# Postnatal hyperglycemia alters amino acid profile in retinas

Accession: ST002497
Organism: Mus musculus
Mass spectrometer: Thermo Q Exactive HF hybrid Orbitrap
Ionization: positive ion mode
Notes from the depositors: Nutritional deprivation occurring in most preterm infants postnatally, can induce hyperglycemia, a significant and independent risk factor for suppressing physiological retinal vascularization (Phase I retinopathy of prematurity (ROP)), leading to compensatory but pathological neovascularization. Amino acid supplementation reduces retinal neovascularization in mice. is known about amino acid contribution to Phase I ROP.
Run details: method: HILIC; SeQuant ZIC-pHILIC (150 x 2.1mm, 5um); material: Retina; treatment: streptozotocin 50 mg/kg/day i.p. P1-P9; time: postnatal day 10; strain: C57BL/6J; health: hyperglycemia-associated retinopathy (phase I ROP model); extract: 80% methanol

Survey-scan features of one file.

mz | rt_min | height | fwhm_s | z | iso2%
151.096 | 0.16 | 1.0e5 | 8 | - | -
233.915 | 0.16 | 1.0e5 | 12 | - | -
235.913 | 0.16 | 9.1e4 | 13 | - | -
218.154 | 0.16 | 7.5e4 | 17 | 1 | -
83.075 | 0.16 | 5.4e4 | 19 | - | -
252.180 | 0.16 | 4.1e4 | 10 | - | -
202.144 | 0.19 | 1.1e5 | 12 | 1 | -
228.232 | 0.19 | 6.5e4 | 111 | 1 | -
167.107 | 0.19 | 6.2e4 | 17 | - | -
200.184 | 0.19 | 4.9e4 | 17 | - | -
97.040 | 0.19 | 4.1e4 | 17 | - | -
83.075 | 0.22 | 5.2e4 | 6 | - | -
83.048 | 0.22 | 4.2e4 | 10 | - | -
185.117 | 0.22 | 4.1e4 | 24 | - | -
114.092 | 0.27 | 4.6e5 | 23 | - | -
127.073 | 0.27 | 1.5e5 | 140 | - | -
536.166 | 0.27 | 6.8e4 | 32 | 1 | 23
102.092 | 0.29 | 8.1e4 | 28 | - | -
303.216 | 0.29 | 4.4e4 | 149 | - | -
234.918 | 0.31 | 9.7e4 | 127 | - | -
180.159 | 0.43 | 4.8e4 | 146 | - | -
320.243 | 0.45 | 7.6e4 | 176 | 1 | -
144.928 | 0.52 | 9.0e4 | 128 | - | -
81.045 | 0.63 | 4.2e4 | 149 | - | -
106.972 | 1.10 | 4.7e4 | 130 | - | -
130.967 | 1.51 | 4.6e4 | 129 | - | -
112.087 | 1.63 | 4.5e5 | 6 | - | -
124.087 | 1.63 | 4.0e5 | 150 | - | -
140.082 | 1.63 | 4.0e5 | 6 | - | -
122.072 | 1.63 | 3.5e5 | 6 | - | -
137.082 | 1.63 | 3.5e5 | 6 | - | -
110.072 | 1.63 | 3.4e5 | 6 | - | -
97.077 | 1.63 | 2.4e5 | 6 | - | -
136.087 | 1.63 | 1.9e5 | 6 | - | -
179.093 | 1.63 | 1.8e5 | 10 | - | -
125.082 | 1.63 | 1.6e5 | 40 | - | -
101.072 | 1.63 | 1.5e5 | 6 | - | -
84.056 | 1.63 | 1.4e5 | 6 | - | -
154.098 | 1.63 | 1.3e5 | 6 | - | -
166.098 | 1.63 | 1.2e5 | 7 | - | -
163.098 | 1.63 | 1.2e5 | 6 | - | -
149.082 | 1.63 | 1.2e5 | 6 | - | -
123.067 | 1.63 | 1.2e5 | 10 | - | -
152.082 | 1.63 | 1.2e5 | 6 | - | -
113.071 | 1.63 | 9.7e4 | 6 | - | -
128.082 | 1.63 | 9.2e4 | 6 | - | -
164.093 | 1.63 | 9.1e4 | 8 | - | -
126.066 | 1.63 | 8.9e4 | 6 | - | -
175.098 | 1.63 | 8.7e4 | 12 | - | -
167.093 | 1.63 | 8.5e4 | 6 | - | -
168.069 | 1.63 | 8.4e4 | 6 | - | -
138.066 | 1.63 | 6.6e4 | 6 | - | -
156.077 | 1.63 | 6.2e4 | 6 | - | -
165.114 | 1.63 | 6.1e4 | 6 | - | -
139.098 | 1.63 | 5.9e4 | 8 | - | -
148.087 | 1.63 | 5.8e4 | 6 | - | -
141.077 | 1.63 | 5.4e4 | 10 | - | -
139.018 | 1.63 | 5.2e4 | 135 | - | -
134.071 | 1.63 | 5.0e4 | 6 | - | -
150.103 | 1.63 | 4.8e4 | 8 | - | -
207.124 | 1.63 | 4.7e4 | 13 | - | -
109.077 | 1.63 | 4.6e4 | 7 | - | -
153.077 | 1.63 | 4.5e4 | 6 | - | -
145.097 | 1.63 | 4.5e4 | 6 | - | -
85.077 | 1.63 | 4.5e4 | 68 | - | -
189.113 | 1.63 | 4.4e4 | 6 | - | -
195.088 | 1.63 | 4.4e4 | 6 | - | -
108.056 | 1.63 | 4.3e4 | 6 | - | -
115.087 | 1.63 | 4.1e4 | 6 | - | -
168.113 | 1.63 | 4.0e4 | 6 | - | -
232.119 | 1.63 | 4.0e4 | 4 | - | -
145.986 | 1.79 | 6.6e4 | 147 | - | -
168.946 | 2.06 | 1.8e5 | 128 | - | -
256.059 | 2.12 | 7.5e4 | 128 | - | -
193.095 | 2.26 | 1.3e5 | 118 | - | -
261.121 | 2.26 | 5.5e4 | 125 | - | -
250.051 | 2.28 | 1.3e5 | 7 | - | -
172.116 | 2.28 | 5.4e4 | 155 | - | -
240.142 | 2.30 | 4.7e4 | 145 | - | -
213.098 | 2.33 | 3.4e5 | 38 | 1 | -
212.039 | 2.35 | 4.4e4 | 20 | - | -
766.560 | 2.37 | 5.1e4 | 9 | - | -
627.535 | 2.39 | 2.7e5 | 14 | 1 | -
812.544 | 2.39 | 1.4e5 | 12 | 1 | 24
612.557 | 2.39 | 1.2e5 | 11 | 1 | -
880.513 | 2.39 | 1.2e5 | 14 | 1 | 26
876.560 | 2.39 | 8.8e4 | 19 | 1 | -
902.576 | 2.39 | 7.7e4 | 16 | 1 | -
334.729 | 2.39 | 7.3e4 | 9 | - | -
790.560 | 2.39 | 6.5e4 | 12 | 1 | -
256.165 | 2.39 | 5.9e4 | 130 | - | -
909.548 | 2.39 | 5.4e4 | 15 | 1 | -
363.237 | 2.39 | 5.0e4 | 16 | - | -
840.576 | 2.39 | 4.9e4 | 11 | 1 | -
599.504 | 2.39 | 4.3e4 | 11 | - | -
538.520 | 2.42 | 4.2e5 | 13 | 1 | -
776.560 | 2.42 | 3.1e5 | 16 | 1 | 21
662.573 | 2.42 | 2.8e5 | 11 | 1 | -
774.544 | 2.42 | 2.6e5 | 18 | 1 | -
724.528 | 2.42 | 2.5e5 | 20 | - | -
750.545 | 2.42 | 2.1e5 | 20 | - | -
658.541 | 2.42 | 1.5e5 | 11 | 1 | -
564.535 | 2.42 | 1.2e5 | 13 | 1 | -
836.522 | 2.42 | 1.1e5 | 20 | 1 | -
648.630 | 2.42 | 1.1e5 | 11 | 1 | -
680.481 | 2.42 | 1.0e5 | 13 | 1 | -
686.573 | 2.42 | 9.1e4 | 14 | 1 | -
777.234 | 2.42 | 8.1e4 | 10 | 3 | -
634.541 | 2.42 | 7.8e4 | 11 | 1 | -
594.582 | 2.42 | 7.3e4 | 13 | - | -
400.244 | 2.42 | 7.2e4 | 58 | - | -
887.565 | 2.42 | 7.0e4 | 12 | 1 | -
548.540 | 2.42 | 6.9e4 | 11 | - | -
334.479 | 2.42 | 6.1e4 | 18 | - | -
908.545 | 2.42 | 5.6e4 | 7 | - | -
610.541 | 2.42 | 5.5e4 | 13 | - | -
520.509 | 2.42 | 5.1e4 | 8 | - | -
760.971 | 2.42 | 5.0e4 | 18 | - | -
586.541 | 2.42 | 4.7e4 | 11 | - | -
334.980 | 2.42 | 4.5e4 | 10 | - | -
820.586 | 2.42 | 4.4e4 | 10 | - | -
584.525 | 2.42 | 4.4e4 | 11 | - | -
762.528 | 2.42 | 4.3e4 | 9 | - | -
212.152 | 2.42 | 4.0e4 | 13 | - | -
313.176 | 2.42 | 3.9e4 | 138 | - | -
790.539 | 2.45 | 2.7e5 | 18 | 1 | -
752.560 | 2.45 | 1.5e5 | 18 | 1 | -
654.332 | 2.45 | 1.0e5 | 12 | 1 | -
718.574 | 2.45 | 1.0e5 | 20 | - | -
776.233 | 2.45 | 1.0e5 | 13 | - | -
194.085 | 2.45 | 9.9e4 | 78 | - | -
747.574 | 2.45 | 9.6e4 | 23 | - | -
838.633 | 2.45 | 9.0e4 | 15 | 1 | -
638.337 | 2.45 | 8.3e4 | 13 | - | -
290.189 | 2.45 | 8.1e4 | 12 | 3 | -
856.584 | 2.45 | 7.8e4 | 21 | 1 | -
862.632 | 2.45 | 7.1e4 | 16 | 1 | -
796.586 | 2.45 | 6.7e4 | 13 | - | -
663.454 | 2.45 | 6.6e4 | 10 | - | -
884.545 | 2.45 | 6.3e4 | 14 | - | -
778.231 | 2.45 | 6.2e4 | 10 | 3 | -
434.780 | 2.45 | 5.4e4 | 16 | - | -
850.251 | 2.45 | 5.4e4 | 13 | 1 | 69
424.750 | 2.45 | 4.6e4 | 12 | - | -
357.214 | 2.45 | 4.4e4 | 13 | - | -
660.557 | 2.45 | 4.1e4 | 12 | - | -
646.614 | 2.45 | 4.0e4 | 12 | - | -
554.176 | 2.47 | 3.8e5 | 12 | 1 | 22
628.195 | 2.47 | 2.6e5 | 13 | 1 | 29
702.214 | 2.47 | 1.6e5 | 12 | 1 | 48
854.570 | 2.47 | 1.6e5 | 17 | 1 | -
837.615 | 2.47 | 1.3e5 | 13 | - | -
350.207 | 2.47 | 1.0e5 | 17 | - | -
813.684 | 2.47 | 7.7e4 | 23 | 1 | -
830.570 | 2.47 | 7.2e4 | 19 | 1 | -
362.986 | 2.47 | 6.3e4 | 14 | 2 | -
283.161 | 2.47 | 5.2e4 | 10 | - | -
774.602 | 2.47 | 5.2e4 | 15 | - | -
734.932 | 2.47 | 4.6e4 | 16 | - | -
362.298 | 2.47 | 4.5e4 | 13 | - | -
480.157 | 2.50 | 3.7e5 | 16 | 1 | 23
780.555 | 2.50 | 2.4e5 | 19 | 1 | -
718.539 | 2.50 | 1.8e5 | 21 | 1 | -
463.131 | 2.50 | 1.6e5 | 17 | 1 | -
740.523 | 2.50 | 1.3e5 | 21 | 1 | -
744.554 | 2.50 | 9.6e4 | 18 | 1 | -
814.634 | 2.50 | 7.9e4 | 15 | 1 | 27
702.544 | 2.50 | 6.9e4 | 19 | - | -
794.606 | 2.50 | 6.4e4 | 12 | - | -
362.342 | 2.50 | 6.3e4 | 16 | - | -
792.590 | 2.50 | 5.8e4 | 8 | 1 | -
351.243 | 2.50 | 5.5e4 | 12 | - | -
734.211 | 2.50 | 5.5e4 | 10 | - | -
445.120 | 2.50 | 5.4e4 | 12 | - | -
744.591 | 2.50 | 5.1e4 | 15 | - | -
440.410 | 2.50 | 4.9e4 | 12 | - | -
184.073 | 2.50 | 4.2e4 | 14 | - | -
704.523 | 2.53 | 4.6e5 | 19 | 1 | -
756.554 | 2.53 | 3.2e5 | 25 | 1 | -
746.606 | 2.53 | 2.3e5 | 19 | 1 | -
746.570 | 2.53 | 2.0e5 | 24 | - | -
406.138 | 2.53 | 1.9e5 | 17 | - | -
371.101 | 2.53 | 1.8e5 | 17 | - | -
720.555 | 2.53 | 1.7e5 | 20 | 1 | -
366.373 | 2.53 | 1.7e5 | 19 | 1 | -
804.554 | 2.53 | 1.6e5 | 20 | 1 | -
754.538 | 2.53 | 1.6e5 | 27 | - | -
312.326 | 2.53 | 1.5e5 | 15 | - | -
764.609 | 2.53 | 1.5e5 | 15 | 1 | -
778.539 | 2.53 | 1.5e5 | 17 | 1 | -
725.531 | 2.53 | 1.2e5 | 15 | - | -
751.548 | 2.53 | 1.2e5 | 20 | - | -
565.315 | 2.53 | 9.1e4 | 14 | - | -
506.254 | 2.53 | 7.7e4 | 14 | - | -
770.563 | 2.53 | 7.5e4 | 24 | - | -
405.290 | 2.53 | 6.8e4 | 15 | - | -
453.405 | 2.53 | 6.6e4 | 12 | - | -
190.071 | 2.53 | 6.5e4 | 14 | - | -
720.591 | 2.53 | 6.3e4 | 22 | - | -
760.208 | 2.53 | 6.0e4 | 12 | - | -
748.585 | 2.53 | 5.4e4 | 16 | - | -
719.578 | 2.53 | 5.0e4 | 17 | - | -
766.575 | 2.53 | 4.9e4 | 14 | - | -
768.590 | 2.53 | 4.9e4 | 14 | - | -
716.523 | 2.53 | 4.6e4 | 13 | - | -
346.274 | 2.53 | 4.5e4 | 12 | - | -
142.086 | 2.53 | 4.5e4 | 33 | - | -
795.574 | 2.53 | 4.2e4 | 15 | - | -
389.112 | 2.56 | 3.1e5 | 17 | 1 | 18
678.507 | 2.56 | 2.9e5 | 23 | 1 | -
297.082 | 2.56 | 1.5e5 | 17 | - | -
452.322 | 2.56 | 1.3e5 | 17 | - | -
430.244 | 2.56 | 1.3e5 | 15 | 1 | -
472.179 | 2.56 | 1.2e5 | 17 | - | -
528.411 | 2.56 | 1.1e5 | 18 | - | -
364.357 | 2.56 | 9.9e4 | 14 | - | -
728.522 | 2.56 | 9.8e4 | 28 | - | -
355.368 | 2.56 | 6.8e4 | 19 | - | -
316.284 | 2.56 | 6.7e4 | 24 | - | -
350.305 | 2.56 | 6.5e4 | 14 | - | -
425.373 | 2.56 | 6.3e4 | 7 | - | -
674.506 | 2.56 | 5.7e4 | 17 | - | -
336.326 | 2.56 | 5.6e4 | 19 | - | -
355.070 | 2.56 | 5.1e4 | 19 | - | -
307.190 | 2.59 | 4.3e5 | 15 | 1 | -
284.295 | 2.59 | 2.4e5 | 18 | 1 | -
466.176 | 2.59 | 2.0e5 | 15 | - | -
356.352 | 2.59 | 1.7e5 | 20 | - | -
616.463 | 2.59 | 1.4e5 | 18 | 1 | -
354.337 | 2.59 | 1.2e5 | 15 | - | -
310.310 | 2.59 | 1.2e5 | 18 | - | -
484.384 | 2.59 | 9.0e4 | 17 | - | -
352.321 | 2.59 | 8.4e4 | 17 | - | -
386.196 | 2.59 | 7.7e4 | 20 | - | -
380.116 | 2.59 | 6.6e4 | 13 | - | -
294.206 | 2.62 | 3.1e5 | 15 | - | -
223.064 | 2.62 | 2.3e5 | 20 | - | -
332.119 | 2.62 | 1.9e5 | 15 | - | -
314.305 | 2.62 | 1.5e5 | 20 | - | -
347.248 | 2.62 | 9.7e4 | 17 | - | -
451.164 | 2.62 | 9.6e4 | 12 | - | -
282.279 | 2.62 | 9.5e4 | 19 | - | -
468.191 | 2.62 | 8.0e4 | 14 | - | -
285.221 | 2.62 | 7.8e4 | 14 | - | -
419.316 | 2.62 | 7.2e4 | 160 | - | -
293.175 | 2.62 | 6.7e4 | 10 | - | -
308.295 | 2.62 | 6.3e4 | 14 | - | -
322.078 | 2.62 | 6.2e4 | 18 | - | -
828.552 | 2.62 | 5.8e4 | 20 | - | -
306.242 | 2.62 | 5.4e4 | 10 | - | -
396.332 | 2.62 | 5.2e4 | 10 | - | -
553.355 | 2.62 | 5.0e4 | 10 | - | -
418.243 | 2.62 | 4.8e4 | 9 | - | -
449.149 | 2.62 | 4.3e4 | 10 | - | -
329.247 | 2.62 | 4.2e4 | 9 | - | -
709.446 | 2.65 | 3.2e5 | 20 | 2 | -
731.459 | 2.65 | 3.2e5 | 19 | 2 | -
149.023 | 2.65 | 3.1e5 | 15 | - | -
327.008 | 2.65 | 2.8e5 | 13 | - | -
326.305 | 2.65 | 2.5e5 | 18 | - | -
797.498 | 2.65 | 2.4e5 | 17 | 2 | -
493.650 | 2.65 | 2.4e5 | 20 | - | -
523.001 | 2.65 | 2.3e5 | 20 | 3 | -
731.607 | 2.65 | 2.3e5 | 27 | 1 | -
279.159 | 2.65 | 2.2e5 | 17 | - | -
101.060 | 2.65 | 1.8e5 | 24 | - | -
558.421 | 2.65 | 1.7e5 | 19 | - | -
303.232 | 2.65 | 1.6e5 | 15 | - | -
581.703 | 2.65 | 1.5e5 | 19 | 3 | -
327.232 | 2.65 | 1.2e5 | 14 | - | -
596.379 | 2.65 | 1.2e5 | 23 | 3 | -
325.201 | 2.65 | 1.2e5 | 19 | - | -
260.168 | 2.65 | 1.1e5 | 11 | - | -
611.054 | 2.65 | 1.1e5 | 20 | 3 | -
885.550 | 2.65 | 1.1e5 | 20 | 2 | -
754.476 | 2.65 | 1.1e5 | 19 | - | -
190.050 | 2.65 | 8.5e4 | 30 | - | -
572.437 | 2.65 | 8.3e4 | 17 | - | -
640.739 | 2.65 | 8.2e4 | 15 | - | -
415.211 | 2.65 | 8.0e4 | 15 | - | -
348.290 | 2.65 | 7.7e4 | 17 | - | -
625.729 | 2.65 | 7.3e4 | 12 | - | -
755.542 | 2.65 | 7.3e4 | 22 | - | -
440.358 | 2.65 | 7.2e4 | 15 | - | -
306.279 | 2.65 | 6.3e4 | 17 | - | -
314.269 | 2.65 | 6.1e4 | 11 | - | -
340.284 | 2.65 | 6.0e4 | 17 | - | -
320.258 | 2.65 | 5.9e4 | 14 | - | -
908.066 | 2.65 | 5.6e4 | 22 | - | -
864.540 | 2.65 | 4.9e4 | 10 | - | -
404.056 | 2.68 | 3.0e5 | 16 | 1 | -
277.180 | 2.68 | 2.8e5 | 15 | - | -
500.379 | 2.68 | 2.7e5 | 15 | 1 | -
665.420 | 2.68 | 2.6e5 | 23 | 2 | -
552.352 | 2.68 | 2.5e5 | 17 | 3 | -
775.485 | 2.68 | 2.4e5 | 21 | 2 | -
329.005 | 2.68 | 2.3e5 | 17 | - | -
478.975 | 2.68 | 2.2e5 | 17 | 3 | -
429.207 | 2.68 | 2.1e5 | 15 | - | -
271.227 | 2.68 | 2.1e5 | 13 | - | -
286.237 | 2.68 | 2.0e5 | 15 | - | -
819.512 | 2.68 | 2.0e5 | 21 | 2 | -
328.248 | 2.68 | 1.9e5 | 17 | - | -
464.299 | 2.68 | 1.8e5 | 19 | 3 | -
276.217 | 2.68 | 1.7e5 | 13 | - | -
295.190 | 2.68 | 1.7e5 | 11 | - | -
277.216 | 2.68 | 1.6e5 | 17 | - | -
263.200 | 2.68 | 1.5e5 | 15 | - | -
299.258 | 2.68 | 1.1e5 | 20 | - | -
203.107 | 2.68 | 1.0e5 | 20 | - | -
288.253 | 2.68 | 8.9e4 | 13 | - | -
338.196 | 2.68 | 8.8e4 | 10 | - | -
331.002 | 2.68 | 8.5e4 | 13 | - | -
83.050 | 2.68 | 7.6e4 | 15 | - | -
314.196 | 2.68 | 7.4e4 | 11 | - | -
237.112 | 2.68 | 6.5e4 | 18 | - | -
330.264 | 2.68 | 5.6e4 | 13 | - | -
272.201 | 2.70 | 3.0e5 | 17 | 1 | -
413.176 | 2.70 | 3.0e5 | 15 | 1 | -
753.472 | 2.70 | 2.9e5 | 19 | 2 | -
508.326 | 2.70 | 2.8e5 | 20 | 3 | -
369.170 | 2.70 | 2.8e5 | 15 | 1 | -
416.228 | 2.70 | 2.7e5 | 13 | - | -
537.677 | 2.70 | 2.7e5 | 17 | 3 | -
387.041 | 2.70 | 2.2e5 | 6 | 1 | -
331.216 | 2.70 | 1.7e5 | 19 | 1 | -
129.055 | 2.70 | 1.7e5 | 13 | - | -
567.028 | 2.70 | 1.7e5 | 20 | 3 | -
577.367 | 2.70 | 1.6e5 | 19 | 2 | -
841.525 | 2.70 | 1.6e5 | 19 | 2 | -
328.212 | 2.70 | 1.5e5 | 21 | - | -
281.102 | 2.70 | 1.5e5 | 14 | - | -
326.178 | 2.70 | 1.4e5 | 16 | - | -
161.096 | 2.70 | 1.2e5 | 15 | - | -
507.185 | 2.70 | 1.1e5 | 18 | - | -
343.199 | 2.70 | 1.1e5 | 13 | - | -
508.223 | 2.70 | 1.0e5 | 18 | - | -
162.091 | 2.70 | 8.1e4 | 18 | - | -
249.185 | 2.70 | 6.1e4 | 26 | - | -
155.143 | 2.70 | 5.3e4 | 10 | - | -
246.152 | 2.73 | 3.9e5 | 13 | - | -
432.238 | 2.73 | 3.6e5 | 17 | 1 | -
277.712 | 2.73 | 3.1e5 | 20 | 2 | -
703.575 | 2.73 | 2.8e5 | 25 | 1 | -
621.393 | 2.73 | 2.7e5 | 16 | 2 | -
232.170 | 2.73 | 2.7e5 | 13 | - | -
599.380 | 2.73 | 2.2e5 | 18 | 2 | -
239.128 | 2.73 | 2.2e5 | 14 | - | -
258.206 | 2.73 | 2.2e5 | 16 | - | -
790.381 | 2.73 | 2.1e5 | 12 | 1 | -
221.117 | 2.73 | 2.0e5 | 17 | - | -
147.065 | 2.73 | 2.0e5 | 13 | - | -
295.227 | 2.73 | 1.8e5 | 17 | - | -
159.065 | 2.73 | 1.8e5 | 12 | - | -
493.985 | 2.73 | 1.7e5 | 17 | 3 | -
326.196 | 2.73 | 1.3e5 | 12 | - | -
297.242 | 2.73 | 1.3e5 | 17 | - | -
485.358 | 2.73 | 1.3e5 | 14 | - | -
555.354 | 2.73 | 1.1e5 | 23 | 2 | -
262.144 | 2.73 | 1.1e5 | 15 | - | -
553.021 | 2.73 | 1.1e5 | 25 | - | -
246.098 | 2.73 | 1.0e5 | 14 | - | -
460.269 | 2.73 | 9.3e4 | 16 | - | -
332.279 | 2.73 | 9.2e4 | 17 | - | -
93.071 | 2.73 | 8.9e4 | 13 | - | -
412.180 | 2.73 | 8.8e4 | 13 | - | -
312.217 | 2.73 | 8.7e4 | 13 | - | -
266.138 | 2.73 | 8.3e4 | 19 | - | -
177.055 | 2.73 | 7.8e4 | 11 | - | -
626.064 | 2.73 | 7.7e4 | 20 | - | -
321.170 | 2.73 | 7.2e4 | 10 | - | -
241.180 | 2.73 | 7.0e4 | 17 | - | -
134.096 | 2.73 | 6.8e4 | 24 | - | -
568.340 | 2.73 | 6.3e4 | 20 | - | -
309.170 | 2.73 | 6.3e4 | 12 | - | -
290.142 | 2.73 | 5.8e4 | 10 | - | -
514.359 | 2.73 | 5.0e4 | 10 | - | -
265.180 | 2.73 | 4.9e4 | 14 | - | -
403.175 | 2.73 | 4.8e4 | 10 | - | -
118.065 | 2.75 | 4.4e5 | 13 | - | -
687.433 | 2.75 | 3.2e5 | 19 | 2 | -
643.407 | 2.75 | 3.1e5 | 15 | 2 | -
338.142 | 2.75 | 2.8e5 | 13 | - | -
235.133 | 2.75 | 2.7e5 | 16 | - | -
270.149 | 2.75 | 2.6e5 | 12 | - | -
288.105 | 2.75 | 2.4e5 | 15 | - | -
409.162 | 2.75 | 2.2e5 | 16 | 1 | -
236.164 | 2.75 | 2.1e5 | 13 | - | -
210.135 | 2.75 | 2.0e5 | 10 | - | -
91.055 | 2.75 | 1.8e5 | 18 | - | -
524.371 | 2.75 | 1.8e5 | 21 | - | -
225.149 | 2.75 | 1.7e5 | 14 | - | -
367.269 | 2.75 | 1.6e5 | 15 | - | -
119.049 | 2.75 | 1.4e5 | 16 | - | -
111.044 | 2.75 | 1.3e5 | 15 | - | -
272.258 | 2.75 | 1.0e5 | 16 | - | -
863.538 | 2.75 | 1.0e5 | 20 | 2 | -
449.624 | 2.75 | 1.0e5 | 16 | 3 | -
209.060 | 2.75 | 9.5e4 | 15 | - | -
533.341 | 2.75 | 9.0e4 | 13 | - | -
